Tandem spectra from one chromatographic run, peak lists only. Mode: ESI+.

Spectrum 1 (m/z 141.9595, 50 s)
55.934 [19]
56.942 [40]
60.986 [35]
72.938 [12]
78.998 [19]
80.944 [14]
80.992 [46]
81.033 [14]
84.960 [100]
85.029 [18]
90.987 [17]
97.008 [13]
97.969 [24]
99.003 [30]
104.009 [43]
116.967 [16]
122.019 [40]
128.938 [12]

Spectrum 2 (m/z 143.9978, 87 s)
55.934 [6]
56.942 [19]
60.986 [18]
62.982 [37]
64.979 [5]
78.997 [27]
80.993 [46]
84.960 [67]
88.993 [11]
90.989 [22]
97.969 [10]
97.991 [7]
99.003 [13]
104.009 [84]
118.943 [9]
118.993 [7]
122.020 [100]
140.029 [6]

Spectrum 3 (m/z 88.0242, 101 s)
55.934 [100]
57.934 [18]
60.986 [24]
65.964 [34]
70.065 [23]
70.942 [19]
72.043 [31]
72.936 [38]
72.978 [23]
86.095 [28]

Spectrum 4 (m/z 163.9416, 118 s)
60.044 [5]
61.002 [5]
72.938 [10]
80.943 [5]
81.070 [5]
84.960 [100]
98.956 [6]
102.971 [12]
103.052 [6]
104.008 [8]
109.990 [5]
114.998 [6]
116.969 [8]
122.020 [16]
132.016 [8]
136.953 [5]
139.984 [8]
140.031 [26]

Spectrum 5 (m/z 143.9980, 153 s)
56.942 [16]
56.965 [8]
60.986 [31]
62.982 [66]
78.997 [20]
80.993 [33]
84.960 [83]
88.992 [9]
90.988 [28]
97.969 [5]
97.991 [8]
99.004 [15]
100.024 [8]
104.009 [59]
122.019 [100]
124.015 [14]
125.001 [6]
136.034 [8]

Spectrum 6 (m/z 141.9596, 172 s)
55.934 [13]
56.942 [8]
60.986 [35]
62.982 [37]
80.946 [8]
80.993 [14]
84.046 [10]
84.959 [100]
88.994 [16]
98.957 [9]
99.002 [14]
102.971 [8]
104.009 [55]
116.968 [16]
120.024 [13]
122.020 [59]
127.044 [9]
140.030 [14]

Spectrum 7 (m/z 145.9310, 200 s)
60.986 [24]
62.929 [8]
62.982 [21]
78.997 [29]
80.993 [52]
84.960 [86]
86.018 [18]
88.981 [11]
88.993 [13]
90.988 [22]
92.991 [7]
97.993 [14]
99.003 [23]
104.010 [80]
120.025 [10]
122.019 [100]
124.015 [13]
134.010 [12]

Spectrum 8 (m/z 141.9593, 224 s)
55.934 [7]
56.942 [11]
60.987 [23]
62.982 [22]
78.997 [22]
80.945 [15]
80.992 [13]
84.960 [100]
90.988 [7]
97.008 [15]
97.968 [6]
97.991 [14]
102.013 [8]
104.009 [30]
118.992 [6]
122.020 [51]
136.053 [6]
136.957 [6]

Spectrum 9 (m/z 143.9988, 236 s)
56.943 [10]
56.965 [7]
60.986 [25]
62.982 [33]
72.937 [8]
78.996 [8]
80.993 [31]
84.960 [100]
85.963 [7]
90.988 [10]
99.003 [36]
104.008 [76]
106.006 [10]
113.964 [15]
118.066 [9]
122.019 [81]
124.015 [11]
134.012 [7]

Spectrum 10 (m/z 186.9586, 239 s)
55.934 [17]
72.938 [12]
84.960 [100]
88.953 [10]
89.940 [13]
90.947 [21]
91.053 [9]
91.955 [9]
97.969 [18]
97.993 [15]
113.964 [8]
114.092 [9]
114.972 [13]
118.944 [51]
128.938 [28]
135.945 [15]
136.954 [17]
145.930 [9]

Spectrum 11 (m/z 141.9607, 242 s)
55.934 [10]
56.943 [11]
60.986 [13]
78.998 [6]
80.945 [10]
80.993 [19]
84.960 [100]
85.965 [6]
97.968 [8]
98.983 [6]
99.004 [7]
102.972 [7]
104.009 [18]
118.942 [8]
118.963 [6]
120.024 [7]
122.020 [18]
126.962 [8]

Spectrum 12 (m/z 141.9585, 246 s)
60.986 [11]
62.982 [14]
78.996 [8]
80.946 [16]
80.993 [23]
84.959 [100]
97.103 [5]
97.968 [7]
97.991 [9]
98.955 [8]
102.022 [5]
104.009 [32]
113.964 [6]
116.967 [8]
118.943 [9]
118.995 [13]
120.023 [7]
122.020 [22]

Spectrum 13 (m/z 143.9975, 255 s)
56.942 [11]
60.987 [26]
62.982 [37]
78.997 [13]
80.993 [27]
84.960 [100]
88.994 [8]
90.988 [20]
99.004 [22]
100.026 [10]
102.014 [10]
104.008 [37]
105.045 [7]
118.945 [7]
118.994 [8]
121.966 [8]
122.019 [77]
123.980 [6]

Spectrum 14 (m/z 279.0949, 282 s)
84.959 [7]
90.976 [5]
120.031 [6]
169.932 [7]
183.912 [5]
195.912 [8]
201.046 [68]
202.052 [5]
212.946 [5]
213.922 [26]
215.928 [8]
219.057 [15]
220.061 [5]
236.023 [5]
240.269 [6]
255.928 [5]
263.902 [5]
279.094 [100]

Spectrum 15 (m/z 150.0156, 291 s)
60.986 [49]
68.982 [100]
78.997 [34]
80.993 [47]
82.014 [35]
86.993 [57]
88.014 [65]
88.992 [30]
100.025 [25]
102.023 [29]
104.009 [83]
105.003 [20]
108.988 [21]
118.984 [40]
122.020 [76]
126.998 [29]
128.021 [31]
132.007 [18]

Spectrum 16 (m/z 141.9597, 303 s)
55.934 [13]
56.942 [46]
60.987 [10]
62.983 [31]
78.998 [27]
80.945 [16]
80.992 [36]
81.035 [9]
84.960 [100]
88.999 [9]
90.989 [20]
99.004 [16]
102.014 [17]
102.102 [8]
102.970 [9]
104.009 [46]
116.965 [17]
122.020 [63]

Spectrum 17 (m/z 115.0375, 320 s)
53.939 [5]
55.934 [15]
56.964 [33]
60.987 [6]
69.070 [5]
70.065 [21]
71.941 [5]
72.937 [100]
72.986 [8]
73.937 [5]
75.026 [18]
76.031 [5]
77.023 [5]
79.001 [5]
90.948 [21]
93.038 [5]
96.080 [5]
100.943 [24]

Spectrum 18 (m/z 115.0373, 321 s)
56.964 [9]
58.064 [4]
60.985 [5]
63.006 [5]
67.999 [4]
69.045 [5]
70.066 [15]
71.953 [5]
72.043 [6]
72.081 [4]
72.937 [100]
75.026 [9]
82.981 [6]
88.991 [5]
90.948 [20]
100.944 [27]
108.959 [7]
110.975 [5]

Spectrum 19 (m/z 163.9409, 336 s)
55.934 [8]
59.931 [5]
80.946 [11]
81.069 [4]
82.940 [6]
84.960 [100]
105.014 [5]
114.973 [5]
114.996 [6]
116.966 [10]
118.944 [7]
122.019 [11]
122.992 [5]
126.963 [6]
132.016 [12]
138.989 [5]
139.030 [5]
140.029 [52]

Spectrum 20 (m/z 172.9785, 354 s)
55.934 [75]
72.937 [39]
84.959 [59]
88.014 [100]
97.969 [32]
104.009 [66]
108.987 [30]
114.972 [100]
118.983 [26]
119.950 [42]
122.020 [71]
125.003 [28]
126.998 [27]
128.951 [37]
129.947 [35]
131.974 [30]
132.004 [38]
150.015 [28]

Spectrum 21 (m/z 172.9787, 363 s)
55.935 [41]
72.938 [31]
78.998 [23]
80.992 [23]
84.960 [74]
88.014 [68]
97.969 [25]
103.956 [27]
104.008 [83]
113.964 [23]
114.971 [100]
118.983 [23]
119.950 [80]
122.020 [58]
124.966 [30]
128.951 [28]
132.005 [55]
150.014 [62]

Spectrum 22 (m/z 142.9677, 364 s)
56.941 [12]
60.987 [31]
62.983 [18]
78.997 [8]
80.992 [16]
81.058 [9]
84.959 [71]
90.988 [11]
93.014 [6]
97.993 [6]
98.102 [5]
99.003 [20]
102.970 [6]
104.009 [43]
113.963 [8]
118.994 [7]
119.988 [6]
122.019 [100]

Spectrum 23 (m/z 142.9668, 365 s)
56.942 [19]
60.987 [13]
62.982 [29]
70.066 [7]
78.997 [27]
80.992 [31]
84.959 [100]
88.993 [13]
90.988 [27]
97.991 [28]
99.003 [12]
104.009 [77]
112.975 [6]
113.962 [10]
118.943 [6]
118.995 [13]
122.019 [53]
131.001 [6]

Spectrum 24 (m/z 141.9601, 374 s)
55.934 [10]
56.942 [6]
60.986 [6]
62.982 [21]
80.992 [9]
84.960 [100]
86.018 [6]
88.993 [9]
90.989 [8]
99.003 [19]
104.009 [27]
113.027 [7]
113.964 [9]
116.973 [6]
118.945 [8]
120.024 [12]
122.019 [41]
128.938 [10]

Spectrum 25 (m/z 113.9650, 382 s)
55.945 [5]
56.965 [16]
64.987 [5]
70.942 [5]
70.980 [6]
72.937 [100]
73.028 [5]
73.063 [6]
75.026 [12]
75.054 [5]
82.066 [4]
88.952 [6]
88.989 [4]
90.947 [31]
95.013 [5]
100.023 [4]
100.942 [8]
108.959 [4]

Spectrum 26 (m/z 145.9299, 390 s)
60.986 [14]
62.982 [44]
72.939 [7]
78.997 [15]
80.993 [57]
82.987 [21]
84.960 [68]
88.953 [7]
88.993 [9]
90.988 [35]
97.008 [14]
97.991 [14]
99.003 [35]
100.998 [6]
104.009 [100]
118.995 [9]
122.019 [51]
124.015 [13]

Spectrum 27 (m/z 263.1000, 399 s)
84.959 [9]
104.951 [4]
113.986 [11]
143.998 [11]
144.023 [4]
160.988 [4]
163.112 [4]
174.994 [4]
180.902 [3]
183.036 [16]
184.040 [5]
185.052 [10]
192.029 [4]
201.992 [5]
203.037 [6]
214.120 [4]
244.937 [7]
263.098 [100]

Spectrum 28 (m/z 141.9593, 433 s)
55.934 [9]
60.986 [5]
62.981 [11]
78.997 [8]
80.946 [6]
80.992 [18]
84.959 [100]
97.008 [7]
97.029 [5]
97.064 [5]
97.969 [7]
98.097 [7]
99.004 [18]
100.023 [5]
104.009 [34]
113.964 [9]
122.019 [20]
138.953 [6]

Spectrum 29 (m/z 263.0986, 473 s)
84.959 [19]
85.011 [4]
91.053 [5]
93.069 [6]
97.991 [6]
113.986 [3]
116.971 [4]
120.082 [4]
143.997 [6]
151.008 [4]
157.990 [4]
162.009 [5]
183.037 [18]
185.054 [12]
189.149 [4]
206.031 [4]
242.953 [4]
263.099 [100]

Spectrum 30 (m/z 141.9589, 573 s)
56.942 [16]
60.987 [15]
62.982 [18]
78.997 [10]
80.993 [10]
84.960 [100]
97.970 [8]
97.991 [23]
99.005 [13]
100.023 [11]
102.014 [7]
102.971 [11]
104.009 [29]
116.966 [11]
118.942 [10]
118.995 [17]
121.964 [9]
122.020 [59]

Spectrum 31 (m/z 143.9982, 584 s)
56.942 [10]
60.986 [28]
62.982 [59]
72.937 [7]
78.998 [11]
80.993 [55]
84.960 [55]
90.989 [7]
97.969 [10]
99.003 [32]
101.000 [7]
102.971 [6]
104.009 [77]
106.005 [5]
118.946 [6]
121.967 [8]
122.020 [100]
124.014 [6]

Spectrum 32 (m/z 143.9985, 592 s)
55.934 [8]
56.942 [7]
60.987 [19]
62.982 [24]
78.997 [22]
80.992 [39]
84.960 [53]
90.990 [5]
91.054 [5]
99.003 [18]
100.024 [8]
100.999 [6]
104.009 [54]
118.999 [6]
121.967 [7]
122.019 [100]
123.019 [4]
124.014 [8]

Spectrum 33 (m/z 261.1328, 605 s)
79.053 [4]
84.960 [11]
116.020 [4]
140.030 [4]
142.085 [4]
181.987 [6]
183.035 [34]
184.985 [4]
185.050 [14]
196.917 [5]
199.997 [5]
201.000 [6]
205.983 [4]
218.006 [5]
218.937 [5]
220.935 [4]
234.950 [4]
261.131 [100]

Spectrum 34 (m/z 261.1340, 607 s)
84.009 [7]
84.959 [23]
86.098 [6]
101.060 [6]
112.991 [6]
131.002 [6]
143.996 [35]
163.046 [9]
183.036 [26]
184.042 [10]
185.023 [6]
185.052 [9]
198.001 [6]
199.997 [22]
203.090 [6]
234.029 [7]
236.949 [14]
261.131 [100]

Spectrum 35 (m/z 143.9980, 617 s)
55.934 [9]
56.942 [9]
60.987 [53]
62.982 [19]
78.997 [34]
80.993 [60]
84.960 [77]
88.994 [6]
90.989 [23]
97.008 [6]
99.003 [23]
100.024 [9]
100.998 [7]
104.009 [100]
118.996 [8]
122.019 [82]
136.034 [7]
140.030 [6]

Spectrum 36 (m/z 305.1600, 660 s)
131.972 [6]
135.117 [7]
149.013 [11]
151.009 [9]
201.984 [6]
208.884 [6]
221.895 [6]
224.941 [11]
234.005 [6]
247.949 [6]
248.942 [8]
257.225 [9]
263.905 [7]
264.099 [10]
265.977 [11]
284.969 [6]
288.227 [6]
305.157 [100]

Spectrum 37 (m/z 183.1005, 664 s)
56.942 [16]
82.017 [6]
84.960 [100]
86.096 [10]
97.969 [59]
97.992 [13]
103.973 [6]
104.010 [6]
109.970 [6]
113.963 [36]
114.946 [7]
118.941 [9]
131.975 [17]
141.957 [27]
143.999 [8]
154.088 [7]
159.970 [7]
176.980 [10]

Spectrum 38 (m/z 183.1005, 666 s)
56.942 [8]
78.997 [6]
81.068 [4]
84.960 [100]
95.974 [5]
97.970 [62]
98.973 [7]
105.955 [4]
113.964 [25]
116.946 [7]
118.943 [8]
122.018 [6]
124.018 [5]
131.973 [5]
136.045 [4]
163.047 [6]
176.981 [5]
179.062 [6]

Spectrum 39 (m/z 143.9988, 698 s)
55.935 [10]
60.986 [41]
62.982 [49]
72.937 [9]
75.025 [9]
78.998 [11]
80.993 [59]
84.960 [87]
88.994 [8]
90.987 [12]
91.053 [11]
97.007 [14]
97.968 [10]
99.003 [24]
104.009 [89]
118.995 [25]
122.020 [100]
124.014 [10]

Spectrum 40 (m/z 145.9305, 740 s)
60.987 [27]
62.982 [29]
64.978 [8]
78.997 [42]
80.994 [48]
82.013 [8]
84.960 [46]
88.993 [8]
90.989 [28]
97.991 [10]
99.003 [11]
102.015 [9]
104.008 [38]
106.005 [26]
118.064 [14]
118.995 [18]
122.020 [100]
124.015 [25]

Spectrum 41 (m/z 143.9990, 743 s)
60.986 [34]
62.982 [31]
78.998 [21]
80.993 [45]
84.960 [47]
90.989 [32]
97.991 [10]
99.003 [19]
100.025 [7]
102.969 [8]
104.009 [54]
106.005 [9]
118.943 [11]
118.995 [14]
122.019 [100]
124.014 [8]
136.034 [7]
140.032 [9]

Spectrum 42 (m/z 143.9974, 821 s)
60.986 [33]
62.982 [34]
78.997 [14]
80.992 [57]
84.960 [77]
86.060 [7]
88.992 [6]
90.988 [17]
93.036 [4]
97.992 [8]
99.003 [22]
104.009 [44]
106.004 [6]
110.009 [4]
118.994 [13]
122.020 [100]
124.016 [8]
128.064 [4]

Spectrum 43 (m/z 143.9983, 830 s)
60.986 [22]
62.982 [60]
64.977 [6]
78.997 [24]
80.993 [66]
84.082 [5]
84.960 [81]
86.059 [6]
88.993 [9]
90.989 [18]
97.990 [6]
99.003 [8]
104.009 [60]
118.994 [10]
121.967 [6]
122.020 [100]
124.014 [10]
136.036 [6]

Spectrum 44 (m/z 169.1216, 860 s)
67.054 [4]
68.982 [5]
70.065 [10]
78.998 [4]
82.014 [6]
84.030 [6]
84.960 [100]
85.076 [3]
88.980 [5]
97.009 [5]
100.025 [7]
102.971 [10]
117.945 [4]
125.986 [11]
128.019 [4]

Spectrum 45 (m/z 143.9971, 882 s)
56.942 [5]
60.987 [29]
62.929 [10]
62.983 [31]
80.993 [37]
84.960 [69]
88.992 [9]
90.988 [10]
97.009 [7]
99.004 [16]
104.009 [68]
106.005 [10]
118.997 [7]
121.966 [6]
122.020 [100]
124.014 [9]
131.962 [6]
140.029 [11]

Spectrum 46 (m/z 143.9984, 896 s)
60.987 [36]
62.929 [9]
62.982 [65]
78.997 [17]
80.993 [36]
84.960 [81]
88.992 [8]
90.989 [28]
94.981 [6]
97.065 [7]
97.969 [20]
99.004 [14]
100.025 [6]
104.009 [49]
106.005 [9]
120.989 [9]
122.019 [100]
124.016 [16]

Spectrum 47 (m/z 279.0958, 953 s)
82.027 [4]
84.960 [8]
90.978 [6]
97.102 [7]
158.966 [4]
162.016 [5]
194.973 [6]
201.008 [9]
201.047 [63]
202.050 [5]
205.998 [5]
214.922 [4]
219.058 [26]
220.049 [5]
220.062 [5]
238.009 [4]
247.951 [4]
279.094 [100]

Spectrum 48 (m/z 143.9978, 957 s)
60.986 [16]
62.982 [51]
75.055 [9]
78.997 [7]
80.993 [56]
82.989 [8]
84.959 [64]
88.993 [13]
90.988 [18]
97.991 [7]
99.004 [20]
100.025 [9]
104.009 [53]
106.004 [9]
118.942 [8]
118.994 [9]
122.020 [100]
124.016 [8]

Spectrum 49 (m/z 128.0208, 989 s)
55.031 [4]
59.929 [5]
68.983 [9]
69.982 [5]
70.064 [6]
78.997 [22]
82.013 [6]
82.066 [9]
84.044 [4]
84.061 [5]
84.960 [100]
86.993 [9]
88.981 [14]
93.057 [5]
100.024 [7]
102.022 [5]
116.930 [5]
116.987 [6]

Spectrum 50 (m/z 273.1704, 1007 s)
55.942 [6]
84.959 [7]
95.049 [6]
97.992 [23]
99.987 [18]
117.997 [12]
119.002 [12]
122.096 [7]
136.012 [9]
175.035 [7]
192.939 [11]
213.992 [6]
226.961 [8]
226.971 [8]
229.995 [10]
234.962 [8]
237.152 [7]
273.168 [100]

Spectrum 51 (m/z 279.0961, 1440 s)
84.961 [11]
98.975 [8]
193.998 [6]
195.047 [6]
195.912 [11]
201.048 [57]
212.948 [9]
213.923 [24]
213.954 [6]
214.018 [11]
219.058 [26]
220.061 [7]
223.089 [7]
236.940 [9]
237.907 [6]
238.934 [7]
248.991 [7]
279.094 [100]

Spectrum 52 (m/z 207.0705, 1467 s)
56.964 [13]
58.961 [6]
67.055 [8]
82.980 [6]
84.960 [100]
85.963 [8]
98.975 [7]
100.025 [5]
113.986 [14]
115.022 [9]
118.996 [5]
119.015 [6]
125.987 [8]
131.004 [9]
143.016 [8]
143.998 [5]
176.072 [5]
203.941 [5]

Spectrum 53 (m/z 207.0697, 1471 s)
74.930 [9]
81.070 [4]
84.960 [100]
86.954 [4]
88.953 [4]
95.086 [10]
98.987 [4]
100.994 [7]
113.986 [13]
119.016 [5]
125.985 [6]
132.000 [5]
143.019 [8]
151.077 [5]
158.011 [4]
175.043 [5]
203.043 [6]
205.135 [4]

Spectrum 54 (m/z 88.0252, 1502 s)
56.025 [32]
56.965 [64]
70.067 [32]
70.942 [53]
72.044 [28]
72.936 [100]
81.938 [67]
82.014 [30]
86.060 [30]

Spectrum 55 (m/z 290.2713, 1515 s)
84.960 [9]
85.101 [5]
88.076 [4]
115.958 [12]
117.998 [9]
118.085 [6]
135.030 [7]
173.094 [5]
189.172 [4]
211.983 [7]
228.047 [5]
229.954 [5]
233.940 [6]
234.933 [5]
242.249 [100]
243.251 [14]
248.004 [7]
290.270 [41]

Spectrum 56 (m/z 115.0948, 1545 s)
56.965 [76]
57.033 [7]
60.046 [6]
60.987 [5]
62.929 [4]
70.030 [4]
72.937 [100]
74.931 [12]
75.025 [5]
78.044 [4]
81.959 [4]
90.948 [54]
91.928 [3]
97.991 [4]
99.003 [4]
100.944 [8]
108.959 [9]

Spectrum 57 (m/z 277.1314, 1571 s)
58.960 [11]
99.987 [100]
102.020 [9]
116.043 [6]
139.004 [5]
152.947 [13]
157.050 [21]
170.957 [9]
193.974 [9]
195.912 [8]
201.046 [26]
211.985 [20]
213.923 [19]
219.058 [16]
229.995 [12]
256.264 [14]
274.277 [24]
275.279 [18]

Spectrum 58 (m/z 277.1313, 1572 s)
58.960 [8]
84.959 [7]
99.987 [100]
103.980 [7]
113.986 [13]
115.039 [23]
117.997 [17]
152.948 [7]
157.051 [11]
188.969 [10]
195.913 [10]
201.047 [32]
210.953 [6]
211.984 [7]
213.926 [11]
219.056 [17]
229.994 [12]
274.274 [30]

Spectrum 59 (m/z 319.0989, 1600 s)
113.986 [4]
117.997 [4]
131.003 [6]
131.998 [11]
149.013 [6]
186.023 [5]
188.919 [4]
193.991 [4]
197.060 [5]
203.052 [4]
211.029 [4]
213.053 [4]
225.055 [100]
226.059 [24]
232.088 [4]
233.974 [4]
247.057 [5]
298.231 [4]

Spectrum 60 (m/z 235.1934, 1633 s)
58.961 [46]
76.971 [15]
84.010 [18]
84.959 [24]
85.010 [8]
89.059 [9]
95.084 [10]
99.987 [100]
100.024 [9]
100.990 [12]
102.021 [10]
113.985 [8]
117.998 [8]
120.031 [14]
131.998 [17]
149.016 [10]
158.928 [8]
213.922 [9]

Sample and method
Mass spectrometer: maXis
Sample: run type: blank
Dataset: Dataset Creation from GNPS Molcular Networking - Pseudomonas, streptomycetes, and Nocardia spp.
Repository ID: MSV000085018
